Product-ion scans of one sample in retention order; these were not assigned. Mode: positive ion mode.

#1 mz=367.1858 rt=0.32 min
mass,Height
160.0736,0.386
161.0596,0.102
185.0384,0.105
203.0504,0.070
246.9448,0.064
247.9270,0.070
283.0212,0.073
322.1272,0.243
365.1062,1.000
367.1893,0.847

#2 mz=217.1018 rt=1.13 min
mass,Height
97.9967,0.071
105.0329,0.099
143.9967,0.094
161.1010,0.085
170.9904,0.088
173.0115,0.077
177.0869,0.105
179.1812,0.071
183.0400,0.068
217.1046,1.000

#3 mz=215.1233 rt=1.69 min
mass,Height
105.0324,0.202
148.0396,0.093
154.0631,0.088
162.9942,0.090
177.0555,0.133
207.0348,0.072
208.0678,0.080
209.0949,0.088
213.1402,0.098
215.1211,1.000

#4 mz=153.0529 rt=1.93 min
mass,Height
108.9583,0.039
110.0353,0.070
111.0402,0.185
113.9601,0.057
119.0157,0.086
131.9704,0.065
132.1344,0.034
138.0326,0.047
143.0347,0.096
153.0510,1.000

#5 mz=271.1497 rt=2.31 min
mass,Height
105.0368,0.133
132.9040,0.053
177.0506,0.046
240.0189,0.039
247.9995,0.032
264.9204,0.034
271.1489,1.000

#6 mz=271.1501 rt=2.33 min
mass,Height
97.0193,0.042
221.0612,0.083
227.9479,0.062
229.0535,0.092
233.0543,0.046
236.0365,0.048
243.9797,0.053
247.0030,0.155
255.0072,0.042
271.1486,1.000

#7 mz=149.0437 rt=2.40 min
mass,Height
105.0330,0.321
131.0008,0.192
133.0115,0.449
149.0431,1.000

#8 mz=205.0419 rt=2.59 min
mass,Height
105.0687,0.213
128.9476,0.149
159.0022,0.193
161.0826,0.163
162.0477,0.168
171.0477,0.772
181.0044,0.129
189.0202,0.198
192.0578,0.257
205.0413,1.000

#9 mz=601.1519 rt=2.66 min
mass,Height
143.0060,0.104
261.0238,0.087
345.0051,0.080
361.9873,0.097
363.0283,0.090
401.0726,0.101
433.1143,0.108
579.1932,0.111
597.9343,0.080
601.1575,1.000

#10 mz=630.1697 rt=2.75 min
mass,Height
85.0282,0.125
153.0155,0.420
219.0221,0.117
303.0852,1.000
359.0419,0.198
395.0580,0.186
449.1493,0.220
465.1386,0.163
476.1156,0.693
630.1718,0.807

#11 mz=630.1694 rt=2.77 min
mass,Height
153.0152,0.241
177.0514,0.344
303.0825,1.000
331.0941,0.229
359.0397,0.266
377.0547,0.194
395.0590,0.173
449.1436,0.287
476.1178,0.764
630.1683,0.813

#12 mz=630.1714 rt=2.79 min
mass,Height
301.0666,0.500
302.0765,0.247
303.0827,1.000
304.0898,0.260
344.0204,0.247
375.0402,0.213
393.0416,0.273
431.1317,0.360
479.1321,0.307
630.1746,0.593

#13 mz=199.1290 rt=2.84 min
mass,Height
119.0210,0.057
135.9595,0.042
141.0538,0.042
159.9748,0.052
166.0599,0.044
176.9726,0.107
177.9825,0.079
179.9666,0.053
183.0132,0.060
199.1300,1.000

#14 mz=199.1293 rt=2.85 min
mass,Height
141.0915,0.112
151.9616,0.123
152.0396,0.123
157.9737,0.133
158.9634,0.165
163.1139,0.112
174.9730,0.119
178.0948,0.098
182.0617,0.147
199.1292,1.000

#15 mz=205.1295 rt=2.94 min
mass,Height
154.9744,0.057
164.9360,0.066
173.1079,0.064
176.0392,0.055
176.0817,0.060
178.1193,0.083
178.9753,0.072
194.9318,0.057
197.0421,0.064
205.1275,1.000

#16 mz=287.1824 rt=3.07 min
mass,Height
177.0534,0.082
192.0233,0.091
195.0283,0.098
220.0095,0.076
220.9873,0.091
246.0575,0.079
276.3264,0.101
281.0452,0.079
281.1916,0.120
287.1809,1.000

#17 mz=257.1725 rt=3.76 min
mass,Height
84.9599,0.085
158.9967,0.143
160.9968,0.091
214.9917,0.111
231.9849,0.065
233.9364,0.065
235.9639,0.075
243.9574,0.134
250.9451,0.078
257.1715,1.000

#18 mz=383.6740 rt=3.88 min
mass,Height
120.0551,0.046
239.1214,0.049
245.0849,0.073
304.9198,0.046
338.9971,0.054
344.0446,0.054
350.0261,0.061
369.1778,0.049
371.3954,0.078
383.6765,1.000

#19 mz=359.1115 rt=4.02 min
mass,Height
162.0679,0.061
225.9332,0.027
298.0816,0.078
320.9998,0.032
326.0771,0.179
327.0867,0.033
329.0619,0.049
343.6749,0.032
344.0893,0.074
359.1155,1.000

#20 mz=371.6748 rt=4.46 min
mass,Height
219.1195,0.030
247.0399,0.035
291.1191,0.035
326.6558,0.051
327.6515,0.030
328.1484,0.043
340.6588,0.033
343.0737,0.029
349.6636,0.068
371.6743,1.000

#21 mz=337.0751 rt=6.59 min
mass,Height
123.1158,0.026
149.0100,0.026
185.0192,0.035
197.0253,0.030
256.0749,0.038
266.9603,0.038
277.1986,0.038
293.9963,0.042
294.9131,0.040
337.0728,1.000

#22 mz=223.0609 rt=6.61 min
mass,Height
168.0236,0.136
177.0250,0.168
186.0197,0.220
195.0312,0.192
196.0287,0.184
206.0260,0.272
207.0284,0.328
209.0112,0.152
218.1067,0.220
223.0612,1.000

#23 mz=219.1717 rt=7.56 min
mass,Height
130.9769,0.054
135.9281,0.049
147.0815,0.051
172.1034,0.086
176.9752,0.049
194.9555,0.064
194.9876,0.049
214.0890,0.056
215.1261,0.066
219.1742,1.000

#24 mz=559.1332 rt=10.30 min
mass,Height
203.0650,0.024
301.0578,0.048
357.0752,0.058
368.9916,0.022
372.1042,0.035
373.1024,0.023
488.8819,0.027
499.9747,0.023
535.9429,0.023
559.1314,1.000

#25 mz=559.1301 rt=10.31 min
mass,Height
199.1008,0.009
223.0483,0.009
226.0344,0.020
227.0384,0.020
252.1196,0.010
268.9924,0.016
367.1375,0.010
522.8832,0.014
531.6883,0.011
559.1316,1.000

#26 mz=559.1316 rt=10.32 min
mass,Height
224.0620,0.011
274.8928,0.009
301.0548,0.011
357.0687,0.018
372.0987,0.019
373.0935,0.027
374.0974,0.008
524.8085,0.008
557.2669,0.008
559.1303,1.000

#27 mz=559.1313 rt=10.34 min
mass,Height
223.0613,0.071
357.0733,0.013
371.1050,0.022
372.0827,0.036
373.0968,0.016
424.9383,0.013
447.9476,0.016
495.5107,0.015
550.8412,0.014
559.1310,1.000

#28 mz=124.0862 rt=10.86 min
mass,Height
83.0644,0.125
124.0867,1.000

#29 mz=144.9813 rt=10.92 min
mass,Height
103.9577,0.065
116.0613,0.099
121.9658,1.000
123.9633,0.122
124.1226,0.042
144.9838,0.508

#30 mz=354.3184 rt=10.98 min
mass,Height
75.0301,0.197
77.0040,0.293
96.9219,0.106
159.0061,0.115
163.1149,0.130
215.9901,0.322
275.2422,0.130
331.3031,0.500
332.3038,0.500
354.3181,1.000

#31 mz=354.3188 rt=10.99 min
mass,Height
77.0070,0.121
131.0880,0.217
147.0785,0.121
184.9636,0.121
268.8779,0.129
294.9255,0.146
313.2841,0.196
331.3049,0.679
332.2979,0.267
354.3158,1.000

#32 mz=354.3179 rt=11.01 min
mass,Height
95.0234,0.100
117.0740,0.115
196.0835,0.097
311.2662,0.123
313.2812,0.119
331.2977,0.572
332.2375,0.130
332.3084,0.472
349.3135,0.130
354.3162,1.000

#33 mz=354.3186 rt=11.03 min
mass,Height
83.0842,0.208
131.0850,0.113
210.0567,0.113
267.0665,0.118
310.8257,0.118
313.2887,0.262
315.2999,0.104
331.2982,1.000
333.3019,0.163
354.3209,0.896

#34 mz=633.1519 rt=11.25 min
mass,Height
250.9727,0.041
267.1180,0.051
270.9860,0.051
284.9960,0.056
299.0621,0.058
314.9006,0.041
371.0997,0.050
403.8341,0.041
431.0824,0.061
633.1485,1.000

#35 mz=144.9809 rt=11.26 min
mass,Height
103.9572,0.058
104.0332,0.085
121.9653,1.000
123.9590,0.090
144.9791,0.595

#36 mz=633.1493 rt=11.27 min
mass,Height
223.0646,0.021
268.9939,0.011
285.0099,0.010
299.0657,0.011
371.0996,0.025
372.1059,0.033
373.0952,0.023
447.1250,0.011
631.1969,0.009
633.1505,1.000

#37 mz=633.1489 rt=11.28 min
mass,Height
174.1186,0.020
224.0704,0.016
227.0430,0.017
355.0759,0.022
357.0578,0.016
368.7874,0.017
371.0981,0.062
372.1001,0.054
631.2804,0.016
633.1500,1.000

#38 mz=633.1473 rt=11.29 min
mass,Height
163.0197,0.024
224.0667,0.034
286.0023,0.030
371.0987,0.030
372.1082,0.030
373.1045,0.024
424.7267,0.033
491.1509,0.027
540.2516,0.025
633.1502,1.000

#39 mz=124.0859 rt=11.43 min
mass,Height
123.0952,0.087
123.9210,0.031
123.9625,0.098
124.0357,0.115
124.0857,1.000

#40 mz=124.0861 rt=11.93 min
mass,Height
107.0649,0.044
124.0864,1.000

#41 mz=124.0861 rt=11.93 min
mass,Height
123.0939,0.122
123.9625,0.028
124.0451,0.026
124.0619,0.032
124.0863,1.000

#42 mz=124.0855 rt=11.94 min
mass,Height
123.0933,0.070
123.9617,0.133
124.0359,0.157
124.0862,1.000

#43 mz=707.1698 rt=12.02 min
mass,Height
173.9886,0.020
225.0395,0.019
287.0133,0.027
356.0833,0.019
371.1153,0.022
372.1112,0.032
394.2716,0.019
447.1098,0.036
500.6561,0.019
707.1671,1.000

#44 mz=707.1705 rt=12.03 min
mass,Height
225.0607,0.015
239.0972,0.013
297.0828,0.017
298.0849,0.013
361.0282,0.017
371.0975,0.020
372.1044,0.021
373.0981,0.024
445.1203,0.019
707.1688,1.000

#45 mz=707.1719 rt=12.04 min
mass,Height
223.0647,0.026
357.0725,0.019
371.1044,0.019
372.1028,0.020
373.1000,0.025
375.0872,0.017
445.1149,0.024
446.1204,0.029
447.1208,0.041
707.1703,1.000

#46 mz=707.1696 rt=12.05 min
mass,Height
225.0486,0.020
297.0871,0.015
301.0716,0.017
342.7782,0.017
359.0417,0.020
371.0868,0.015
373.1090,0.042
575.7509,0.020
587.5486,0.018
707.1718,1.000

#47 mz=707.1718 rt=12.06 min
mass,Height
224.0663,0.056
250.8979,0.068
297.0786,0.062
337.0211,0.054
356.0506,0.050
364.9411,0.048
373.0914,0.108
692.5837,0.052
705.5236,0.056
707.1700,1.000

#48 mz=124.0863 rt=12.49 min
mass,Height
105.9611,0.020
124.0863,1.000

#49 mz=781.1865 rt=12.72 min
mass,Height
224.0594,0.029
285.0095,0.028
301.0583,0.024
355.0656,0.023
356.0661,0.023
359.0248,0.025
371.0994,0.067
372.0951,0.038
373.0940,0.051
781.1843,1.000

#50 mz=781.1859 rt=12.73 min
mass,Height
223.0624,0.039
225.0447,0.026
372.1036,0.045
429.0877,0.034
431.0807,0.020
446.1227,0.021
447.1211,0.022
660.6350,0.019
777.3799,0.021
781.1874,1.000

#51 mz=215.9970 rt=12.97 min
mass,Height
87.9764,0.302
133.0530,0.144
133.9745,0.086
148.0767,0.140
163.0805,0.086
173.9860,1.000
187.0559,0.122
193.9930,0.117
208.1073,0.068
213.9986,0.167

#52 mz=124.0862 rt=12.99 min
mass,Height
123.0586,0.021
123.0904,0.056
123.9635,0.166
124.0360,0.114
124.0866,1.000

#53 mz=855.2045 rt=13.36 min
mass,Height
285.0073,0.070
299.0572,0.130
300.0649,0.079
355.0659,0.084
357.0636,0.111
371.0970,0.163
372.1017,0.082
373.1031,0.085
446.1165,0.062
855.2003,1.000

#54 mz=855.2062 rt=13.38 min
mass,Height
223.0624,0.045
299.0592,0.048
355.0650,0.077
356.0692,0.048
357.0680,0.052
371.1007,0.196
372.0965,0.139
373.0972,0.079
446.1162,0.068
855.2079,1.000

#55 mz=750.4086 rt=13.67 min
mass,Height
332.1347,0.044
473.1449,0.058
489.1611,0.062
693.3463,0.104
694.3500,0.142
695.3516,0.098
709.3818,1.000
710.3865,0.469
711.3832,0.366
712.3779,0.124

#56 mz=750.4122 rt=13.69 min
mass,Height
471.1570,0.051
693.3527,0.224
694.3508,0.082
695.3423,0.052
696.3580,0.041
709.3826,1.000
710.3798,0.485
711.3767,0.402
712.3852,0.152

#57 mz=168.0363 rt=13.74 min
mass,Height
82.0252,0.091
109.0001,0.095
127.1230,0.082
139.1019,0.095
151.0125,0.354
156.9868,0.073
163.9781,0.146
168.0350,1.000

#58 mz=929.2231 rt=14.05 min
mass,Height
285.0085,0.131
286.0082,0.129
300.0624,0.131
345.9916,0.138
355.0709,0.160
356.0434,0.086
371.1000,0.079
373.1033,0.212
446.1236,0.136
929.2325,1.000

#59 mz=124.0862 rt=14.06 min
mass,Height
122.9624,0.015
123.0892,0.105
123.9646,0.257
124.0346,0.059
124.0863,1.000

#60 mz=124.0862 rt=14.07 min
mass,Height
84.0723,0.028
124.0862,1.000

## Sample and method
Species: Citrus sinensis
MS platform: maXis 4G
Material: leaf
Extract: ethanol (100%)
Data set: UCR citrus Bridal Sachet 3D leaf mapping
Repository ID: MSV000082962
